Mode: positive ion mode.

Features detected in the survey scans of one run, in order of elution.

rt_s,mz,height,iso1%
953,530.438,1.2e2,-
953,611.506,1.1e2,-
953,363.266,1.1e2,-
953,607.563,1.0e2,-
953,624.627,8.8e1,-
953,408.340,6.9e1,-
953,291.244,5.4e1,-
953,528.542,5.2e1,-
953,339.263,5.1e1,-
953,716.687,3.3e1,-
953,542.431,1.6e2,-
953,532.457,1.6e2,-
953,618.574,1.6e2,-
953,421.341,1.6e2,-
953,491.415,1.5e2,-
953,602.534,1.5e2,-
953,577.536,1.3e2,-
953,441.372,1.3e2,-
953,609.573,1.2e2,-
953,499.396,1.2e2,-
953,636.628,1.2e2,-
953,612.516,1.2e2,-
953,669.556,1.0e2,-
953,397.335,9.2e1,-
953,681.557,6.2e1,-
953,291.251,4.9e1,-
953,686.178,3.9e1,-
953,597.613,3.8e1,-
953,486.488,3.6e1,-
954,568.563,1.4e2,-
954,366.307,9.2e1,-
954,455.420,8.6e1,-
954,741.597,5.0e1,-
954,387.261,4.7e1,-
954,611.620,4.2e1,-
954,465.393,1.6e2,-
954,551.512,1.6e2,-
954,584.485,1.3e2,-
954,498.488,1.3e2,-
954,630.581,1.1e2,-
954,678.664,6.9e1,-
954,338.334,6.5e1,-
954,663.641,6.2e1,-
954,713.609,6.0e1,-
954,658.618,5.9e1,-
954,688.654,5.4e1,-
954,661.628,4.5e1,-
954,688.502,4.3e1,-
955,494.445,1.6e2,-
955,487.376,1.6e2,-
955,604.560,1.6e2,-
955,451.380,1.5e2,-
955,525.499,1.3e2,-
955,363.262,1.2e2,-
955,631.536,1.1e2,-
955,596.490,7.8e1,-
955,407.323,7.6e1,-
955,674.638,7.4e1,-
955,354.281,7.3e1,-
955,555.556,7.1e1,-
955,149.021,5.8e1,-
955,625.622,5.0e1,-
955,369.315,4.1e1,-
955,435.355,1.7e2,-
955,587.490,1.5e2,-
955,702.533,1.3e2,-
955,558.471,1.3e2,-
955,366.302,9.4e1,-
955,698.595,9.3e1,-
955,434.349,7.7e1,-
955,715.588,6.5e1,-
955,442.416,5.6e1,-
956,489.400,1.6e2,-
956,481.432,1.5e2,-
956,634.609,1.3e2,-
956,620.599,1.2e2,-
956,425.368,1.1e2,-
956,436.360,1.0e2,-
956,470.451,8.4e1,-
956,446.340,8.3e1,-
956,497.370,7.7e1,-
956,653.535,7.6e1,-
956,408.347,7.0e1,-
956,747.555,6.0e1,-
956,217.100,5.1e1,-
956,573.468,1.7e2,-
956,523.483,1.7e2,-
956,599.494,1.6e2,-
956,421.337,1.4e2,-
956,480.428,1.3e2,-
956,589.524,1.2e2,-
956,700.555,7.9e1,-
956,432.332,4.4e1,-
957,575.503,1.5e2,-
957,532.464,1.4e2,-
957,513.403,1.2e2,-
957,624.617,9.8e1,-
957,474.384,7.3e1,-
957,660.481,7.0e1,-
957,428.394,6.2e1,-
